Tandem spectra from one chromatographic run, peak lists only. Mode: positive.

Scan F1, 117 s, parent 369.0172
very strong (>50%): m/z 157.060 181.163 244.940 351.000 360.014
strong (15-50%): m/z 99.042 105.037 130.086 156.998 167.937 172.033 198.085 241.204 247.915 253.927 254.927 261.008 274.984 297.990 335.221 353.010 358.220

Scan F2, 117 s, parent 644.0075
very strong (>50%): m/z 644.011
strong (15-50%): m/z 641.013
medium (4-15%): m/z 602.020 641.505
weak (<4%): m/z 167.958 186.929 234.922 280.812 328.016 346.929 351.973 439.972 445.265 446.961 451.450 459.975 475.783 477.991 518.015 581.873 603.025 622.033

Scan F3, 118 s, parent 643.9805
very strong (>50%): m/z 602.023 641.001
strong (15-50%): m/z 236.939 602.145 641.076 641.509
medium (4-15%): m/z 186.009 220.030 225.921 308.940 318.000 334.869 352.383 397.961 433.925 517.935 517.998 582.009 612.979 622.036 624.110 637.990

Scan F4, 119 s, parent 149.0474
very strong (>50%): m/z 105.034 130.004 130.085 132.007
strong (15-50%): m/z 77.039 78.995 88.952 116.983 117.034 129.041 132.093

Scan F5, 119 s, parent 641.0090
very strong (>50%): m/z 602.011
strong (15-50%): m/z 468.937 582.011 641.001
medium (4-15%): m/z 125.993 274.939 287.958 289.949 297.036 298.000 309.985 325.137 328.003 389.979 393.965 444.524 450.001 491.515 538.620 564.104 577.952 582.968

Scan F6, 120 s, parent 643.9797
very strong (>50%): m/z 602.019 641.003
strong (15-50%): m/z 161.003 212.913 265.944 271.932 364.844 497.990 509.381 519.009 539.016 581.998 603.031 622.027 641.515
medium (4-15%): m/z 104.007 320.988 433.982 447.057 477.982 488.175 642.027

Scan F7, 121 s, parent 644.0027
very strong (>50%): m/z 644.011
medium (4-15%): m/z 602.027 640.999
weak (<4%): m/z 228.921 254.918 274.924 287.943 297.990 329.111 338.414 351.962 467.166 479.114 479.990 501.942 522.997 538.002 574.680 577.960 603.007 638.017 641.505

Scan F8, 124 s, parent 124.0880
very strong (>50%): m/z 124.086
medium (4-15%): m/z 84.957 109.027

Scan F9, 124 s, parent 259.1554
very strong (>50%): m/z 259.158
strong (15-50%): m/z 123.043 140.988 150.938 214.030 219.067 241.114 242.124 251.143 254.091
medium (4-15%): m/z 89.104 135.082 161.059 192.032 201.879 213.987 224.065 234.960 237.030 244.046 248.930 253.084

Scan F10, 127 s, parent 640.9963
very strong (>50%): m/z 602.022 641.005
strong (15-50%): m/z 263.136 269.015 277.084 395.080 540.005 542.015
medium (4-15%): m/z 124.964 127.031 160.055 267.941 291.972 326.941 329.154 330.991 351.965 373.981 521.990 524.232 582.000 603.021

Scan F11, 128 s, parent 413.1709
very strong (>50%): m/z 413.171
strong (15-50%): m/z 396.146
medium (4-15%): m/z 108.081 121.101 150.049 156.079 161.060 173.012 187.034 207.100 274.936 282.293 286.106 287.122 288.989 298.892 307.047 336.049 353.702 360.076 385.061 396.255

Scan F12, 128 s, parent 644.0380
very strong (>50%): m/z 602.024 640.991 641.501
strong (15-50%): m/z 275.937 394.780 500.000 522.003 535.604 603.017 622.011 637.974 641.040
medium (4-15%): m/z 257.054 305.953 319.061 349.980 457.698 457.981 497.176 504.725 542.028 557.923

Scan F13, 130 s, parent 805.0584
very strong (>50%): m/z 644.012
strong (15-50%): m/z 184.038 645.006
medium (4-15%): m/z 108.088 132.962 162.052 185.027 285.130 361.958 381.973 411.014 417.032 469.983 500.542 521.998 560.996 586.480 608.628 622.016 643.968 693.645 771.440

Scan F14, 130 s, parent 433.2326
very strong (>50%): m/z 433.235
strong (15-50%): m/z 149.057 218.013 285.117 420.025
medium (4-15%): m/z 95.051 125.042 140.048 159.013 189.086 226.004 238.017 243.049 249.106 286.117 309.123 327.123 339.122 353.111 398.198 416.255 417.209

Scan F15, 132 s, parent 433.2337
very strong (>50%): m/z 433.234
strong (15-50%): m/z 149.059
medium (4-15%): m/z 151.078 156.005 191.069 196.995 210.080 221.098 225.094 237.090 252.895 261.043 277.086 279.162 285.112 286.111 320.134 398.186 415.230 416.206 420.022 425.185

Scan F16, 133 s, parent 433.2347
very strong (>50%): m/z 433.230
strong (15-50%): m/z 149.062 271.034
medium (4-15%): m/z 82.945 89.106 148.055 175.014 191.068 192.080 198.974 218.021 235.068 264.024 267.844 285.071 311.013 332.132 409.830 411.074 415.216 416.216 431.121

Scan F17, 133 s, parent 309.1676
very strong (>50%): m/z 309.170
medium (4-15%): m/z 83.085 111.042 125.098 134.013 156.009 159.008 176.986 180.927 194.042 211.133 218.070 242.065 251.053 262.209 270.285 271.028 272.011 283.026 291.114 293.208 298.184

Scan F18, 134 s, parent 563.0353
very strong (>50%): m/z 293.013
strong (15-50%): m/z 294.014
medium (4-15%): m/z 161.062 189.160 230.148 255.025 289.108 290.265 293.131 295.013 297.129 310.120 336.909 343.149 344.068 423.207 441.779 473.462 481.247 523.261 525.177 546.216

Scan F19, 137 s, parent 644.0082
very strong (>50%): m/z 644.011
medium (4-15%): m/z 602.023 640.999
weak (<4%): m/z 187.113 254.919 271.109 312.938 363.011 385.131 411.991 485.290 490.026 493.007 542.086 547.904 561.992 583.006 596.459 603.027 641.246 641.502 641.535

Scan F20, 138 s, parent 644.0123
very strong (>50%): m/z 644.010
strong (15-50%): m/z 641.007
medium (4-15%): m/z 602.012 603.022 641.508
weak (<4%): m/z 245.937 248.979 283.031 308.000 327.960 359.816 375.169 540.005 542.959 561.999 572.075 576.500 582.024 622.030 623.027 627.125 637.953

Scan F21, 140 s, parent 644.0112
very strong (>50%): m/z 644.013
strong (15-50%): m/z 602.021
medium (4-15%): m/z 393.969 641.001
weak (<4%): m/z 211.132 229.900 252.925 255.094 256.917 261.069 308.370 318.683 462.063 476.982 485.316 487.216 548.054 580.693 582.014 621.919 622.003 641.499

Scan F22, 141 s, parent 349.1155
very strong (>50%): m/z 186.052
strong (15-50%): m/z 187.054
medium (4-15%): m/z 164.069 168.065 204.063 204.998 205.075 227.078 229.919 262.992 267.089 302.044 315.177 327.801

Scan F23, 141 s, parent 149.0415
very strong (>50%): m/z 84.045 85.047 85.066 91.056 105.025 106.086 129.019 130.088 138.960

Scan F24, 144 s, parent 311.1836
very strong (>50%): m/z 311.183
strong (15-50%): m/z 293.169 303.112
medium (4-15%): m/z 117.093 125.033 134.057 162.059 164.042 193.015 204.967 207.133 212.020 219.020 221.039 244.032 253.109 264.165 266.795 270.953 285.093 293.108 295.145

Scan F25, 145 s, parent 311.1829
very strong (>50%): m/z 311.184
medium (4-15%): m/z 84.962 151.078 241.791 263.148 293.171 301.151 303.104
weak (<4%): m/z 113.022 153.072 162.043 166.090 217.078 219.116 222.951 263.094 267.105 286.025 286.945 296.117 309.076 309.169

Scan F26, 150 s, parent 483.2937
very strong (>50%): m/z 253.141
strong (15-50%): m/z 251.121 254.143
medium (4-15%): m/z 151.037 183.073 183.115 194.126 204.976 301.104 337.101 353.087 353.112 355.114 371.134 387.137 481.056

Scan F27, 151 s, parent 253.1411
very strong (>50%): m/z 253.140
medium (4-15%): m/z 82.074 96.057 97.993 105.068 117.092 125.060 131.074 148.048 155.072 158.077 171.000 175.152 186.823 195.095 203.884 206.158 216.063 219.879 236.034 236.126 237.174

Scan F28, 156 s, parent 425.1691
very strong (>50%): m/z 425.167
strong (15-50%): m/z 295.096 309.072
medium (4-15%): m/z 98.057 139.053 147.036 165.116 180.988 187.051 194.070 199.023 201.048 205.960 277.041 303.138 321.082 331.218 350.719 355.213 359.140 404.399 408.147

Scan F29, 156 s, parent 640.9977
very strong (>50%): m/z 602.021
strong (15-50%): m/z 176.117 180.059 181.103 225.081 226.049 245.939 309.954 325.120 345.143 350.938 358.184 475.028 479.988 492.943 499.124 503.150 526.015 545.480 582.027 601.947 615.102

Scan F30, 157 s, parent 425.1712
very strong (>50%): m/z 201.054 425.172
strong (15-50%): m/z 221.057 309.080 380.143
medium (4-15%): m/z 107.059 195.086 220.051 223.080 224.141 233.145 235.082 237.052 256.058 271.065 274.024 278.054 282.089 298.096 356.287 360.124 408.165

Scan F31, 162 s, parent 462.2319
very strong (>50%): m/z 313.108 462.231
strong (15-50%): m/z 173.098 206.118 210.824 271.092 281.089 299.061 314.113 321.683 334.929 355.143 398.167 427.091 444.202 445.119 460.244
medium (4-15%): m/z 86.087 185.130 197.023 272.101 361.172

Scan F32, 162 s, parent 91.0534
very strong (>50%): m/z 91.054
medium (4-15%): m/z 88.009 88.022

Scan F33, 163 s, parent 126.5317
very strong (>50%): m/z 84.959
medium (4-15%): m/z 82.063 83.084 102.970 108.041 109.030 110.060

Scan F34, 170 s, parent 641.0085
very strong (>50%): m/z 641.000
strong (15-50%): m/z 167.077 249.875 297.987 332.953 354.964 373.958 377.018 414.980 458.064 508.157 521.998 575.094 582.018 585.289 596.645 597.951 602.016 619.647 620.248 637.951 638.305

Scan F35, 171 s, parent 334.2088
very strong (>50%): m/z 149.059
strong (15-50%): m/z 150.060 209.127 334.212
medium (4-15%): m/z 107.051 123.042 171.113 174.042 177.080 187.064 187.108 193.087 195.121 229.081 238.099 271.016 275.173 279.012 289.100 290.155 302.980 313.677

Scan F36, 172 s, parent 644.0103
very strong (>50%): m/z 644.008
strong (15-50%): m/z 641.006 641.273 641.507
medium (4-15%): m/z 162.024 164.997 205.085 206.123 223.040 223.145 262.073 344.056 356.107 368.191 374.958 463.015 479.668 519.125 521.984 592.195 602.021 624.268

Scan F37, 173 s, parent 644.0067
very strong (>50%): m/z 644.010
strong (15-50%): m/z 641.004
medium (4-15%): m/z 602.030 642.000
weak (<4%): m/z 151.942 163.045 238.030 243.933 247.936 285.057 310.046 335.009 347.673 353.088 373.955 415.191 547.232 582.007 596.872 641.210 641.274 641.501

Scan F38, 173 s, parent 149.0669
very strong (>50%): m/z 98.028 99.004
strong (15-50%): m/z 105.034 117.052 130.064

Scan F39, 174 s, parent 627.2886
very strong (>50%): m/z 624.035
medium (4-15%): m/z 395.977 542.009 623.030 623.977 625.043 627.290

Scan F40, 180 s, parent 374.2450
very strong (>50%): m/z 146.088 190.148 192.060 204.105 207.117 223.178 229.912 245.941 247.922 266.073 276.107 297.997 303.173 326.932 331.054 338.000 339.009 348.003 350.020 351.161 372.061 372.231

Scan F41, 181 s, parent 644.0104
very strong (>50%): m/z 644.011
medium (4-15%): m/z 601.964 602.005 640.998 641.503
weak (<4%): m/z 84.079 239.116 291.177 339.222 351.142 353.041 369.097 378.093 423.179 473.043 499.127 518.008 582.005 603.038 637.984 640.873 641.436

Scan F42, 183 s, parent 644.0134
very strong (>50%): m/z 644.009
strong (15-50%): m/z 602.020
medium (4-15%): m/z 248.984 301.143 329.139 339.173 350.018 404.359 426.236 509.171 511.036 542.001 583.027 584.253 601.733 603.048 623.298 637.487 640.996 641.432 641.505 641.867

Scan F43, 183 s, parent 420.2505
very strong (>50%): m/z 420.249
strong (15-50%): m/z 277.152 295.171
medium (4-15%): m/z 120.084 130.086 168.093 172.108 178.106 187.024 205.085 235.039 245.015 250.120 250.799 306.082 342.107 343.219 378.210 387.188 398.027 408.465 418.233

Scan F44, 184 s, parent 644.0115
very strong (>50%): m/z 644.010
strong (15-50%): m/z 641.005
medium (4-15%): m/z 602.020
weak (<4%): m/z 229.154 234.109 269.025 285.016 337.098 341.026 387.224 409.130 419.029 427.186 427.656 455.989 477.995 541.999 585.013 622.040 637.969 640.301 641.495

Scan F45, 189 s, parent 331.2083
very strong (>50%): m/z 267.101 295.096 331.211
strong (15-50%): m/z 149.059 225.093 249.091 296.097
medium (4-15%): m/z 107.048 121.064 145.067 173.061 178.074 182.070 207.080 221.094 226.093 239.106 268.106 271.101 285.114 313.100 329.190

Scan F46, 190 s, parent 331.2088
very strong (>50%): m/z 295.095 331.209
strong (15-50%): m/z 149.058 225.092 249.088 267.100
medium (4-15%): m/z 107.049 150.064 168.034 185.115 197.059 207.080 226.061 226.096 253.081 260.082 266.183 275.201 286.074 295.044 296.093 329.192

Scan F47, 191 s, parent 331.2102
very strong (>50%): m/z 331.212
strong (15-50%): m/z 149.058 295.094
medium (4-15%): m/z 105.033 179.083 207.081 239.105 249.086 267.099 286.122 296.104 313.105 329.196
weak (<4%): m/z 147.053 151.073 170.112 173.058 181.103 221.102 225.091 252.214 277.084

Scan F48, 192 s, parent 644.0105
very strong (>50%): m/z 644.013
strong (15-50%): m/z 602.009 641.503
medium (4-15%): m/z 134.057 226.085 240.133 252.928 285.002 297.990 352.656 371.099 441.079 441.199 488.944 497.159 505.157 533.040 582.674 583.174 634.748 641.003 641.054

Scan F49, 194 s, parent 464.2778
very strong (>50%): m/z 294.158 464.278
strong (15-50%): m/z 166.086 193.100 295.163 418.244
medium (4-15%): m/z 163.080 176.068 188.080 204.062 215.111 247.082 257.928 290.935 292.248 337.098 339.150 367.707 367.914 403.007 419.227 425.118

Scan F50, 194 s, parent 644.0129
very strong (>50%): m/z 644.011
strong (15-50%): m/z 641.012
medium (4-15%): m/z 204.108 287.018 298.939 327.150 378.664 542.002 602.036 622.019 641.510
weak (<4%): m/z 164.988 177.044 230.889 351.140 367.218 373.941 452.122 454.718 509.137 522.998 546.796

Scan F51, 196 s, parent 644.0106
very strong (>50%): m/z 644.012
medium (4-15%): m/z 138.119 142.062 204.974 212.915 273.014 278.985 279.105 331.115 404.164 421.156 445.010 445.472 470.003 540.003 558.059 602.012 603.029 624.278 641.007 641.504 642.008

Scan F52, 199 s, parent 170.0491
very strong (>50%): m/z 105.069
strong (15-50%): m/z 170.048
medium (4-15%): m/z 97.002 106.074 109.064 126.092 128.980 148.019 165.991 167.035

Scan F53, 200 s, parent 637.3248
very strong (>50%): m/z 343.164 344.171
strong (15-50%): m/z 345.175 469.246 470.262
medium (4-15%): m/z 145.065 164.077 187.150 211.122 227.121 269.132 271.147 272.148 281.099 284.146 305.137 310.953 425.052 446.154 512.241 514.254 602.020

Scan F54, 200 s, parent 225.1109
very strong (>50%): m/z 225.108
strong (15-50%): m/z 172.046
medium (4-15%): m/z 83.083 84.960 110.060 119.009 139.074 152.024 160.005 160.995 162.978 168.100 169.083 175.026 188.105 190.948 192.086 203.044 206.109 213.101 220.074

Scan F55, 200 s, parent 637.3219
very strong (>50%): m/z 344.172 637.327
strong (15-50%): m/z 285.161 343.163 345.181 514.260
medium (4-15%): m/z 166.083 180.105 270.136 271.142 272.150 321.188 327.170 343.123 344.138 346.185 469.253 470.268 512.236 602.012 634.305 635.348

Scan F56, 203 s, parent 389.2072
very strong (>50%): m/z 389.203
strong (15-50%): m/z 178.084
medium (4-15%): m/z 128.060 129.064 193.012 196.094 197.010 208.127 247.930 259.089 295.104 307.959 309.187 318.046 318.214 341.993 348.658 351.089 351.224 367.178 368.159 369.101

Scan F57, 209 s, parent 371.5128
very strong (>50%): m/z 100.077 123.904 125.060 125.996 149.056 186.028 247.934 271.934 276.696 278.986 288.683 289.972 324.190 329.010 332.942 334.186 337.996 338.701 349.004 354.098 369.020 369.227

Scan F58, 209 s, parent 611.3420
very strong (>50%): m/z 468.254 593.331 611.351
strong (15-50%): m/z 289.153 301.152 343.166 344.171 345.177 469.258 470.261 594.339
medium (4-15%): m/z 182.998 215.059 225.141 285.177 302.142 542.171 585.170 608.176 609.277 609.318 609.754

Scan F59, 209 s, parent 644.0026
very strong (>50%): m/z 641.003
strong (15-50%): m/z 138.075 182.035 296.087 316.937 331.230 342.930 351.960 359.148 371.112 415.820 450.199 484.243 492.013 504.009 515.592 528.267 583.016 602.016 602.044 641.292 641.744

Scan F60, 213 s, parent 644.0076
very strong (>50%): m/z 644.011
strong (15-50%): m/z 641.506
medium (4-15%): m/z 89.058 185.956 210.099 248.089 303.897 481.119 602.016 640.995 642.001 642.282 642.353
weak (<4%): m/z 147.079 196.136 312.133 398.145 432.217 485.702 612.580 624.348 627.359

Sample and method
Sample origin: Homo sapiens
Mass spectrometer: impact
Clinical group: healthy
Method: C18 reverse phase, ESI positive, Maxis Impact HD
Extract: ethanol-water (9:1)
Time: day 24
Material: feces
Project: Malawi Legume Study
Tags: Stool, metabolomics
